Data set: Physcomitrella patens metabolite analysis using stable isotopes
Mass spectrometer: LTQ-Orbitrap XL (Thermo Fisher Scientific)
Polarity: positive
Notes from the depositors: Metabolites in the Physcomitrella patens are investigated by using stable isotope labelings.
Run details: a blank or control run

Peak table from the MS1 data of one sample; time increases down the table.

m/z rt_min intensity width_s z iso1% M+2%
186.951 15.58 9.4e3 16 - - -
181.988 15.58 7.1e3 39 - - -
186.961 15.58 7.1e3 82 - - -
256.176 15.65 1.9e4 11 - - -
239.149 15.65 1.7e4 14 - - -
578.765 15.69 4.9e3 25 - - -
536.220 15.77 5.4e3 359 - - -
321.894 15.81 6.5e3 21 - - -
630.191 15.85 8.5e3 388 - - -
208.980 15.85 4.6e3 12 - - -
186.952 15.93 9.8e3 37 - - -
182.982 15.93 5.5e3 39 - - -
1101.696 15.96 8.7e3 28 - - -
1118.723 15.96 5.1e3 23 - - -
110.522 16.08 1.4e4 16 - - -
112.018 16.08 1.3e4 21 - - -
228.986 16.08 1.1e4 39 - - -
611.168 16.08 5.7e3 57 - - -
186.953 16.19 1.1e4 18 - - -
186.959 16.19 1.0e4 62 - - -
158.959 16.19 7.3e3 23 - - -
112.018 16.23 2.6e4 11 - - -
228.986 16.23 1.1e4 11 - - -
176.922 16.23 6.6e3 11 - - -
190.995 16.23 6.1e3 58 - - -
239.149 16.27 7.6e3 28 - - -
186.981 16.27 6.5e3 18 - - -
113.964 16.34 5.3e4 10 - - -
110.522 16.34 1.7e4 19 - - -
321.894 16.38 5.9e3 16 - - -
112.018 16.50 2.3e4 12 - - -
181.988 16.50 5.4e3 14 - - -
110.522 16.58 1.4e4 16 - - -
578.606 16.70 4.8e3 44 - - -
152.128 16.77 6.2e4 12 - - -
180.159 16.77 3.8e4 16 1 7 -
110.521 16.77 1.3e4 9 - - -
117.091 16.77 6.0e3 19 - - -
234.018 16.81 1.0e4 14 - - -
115.527 16.81 5.2e3 12 - - -
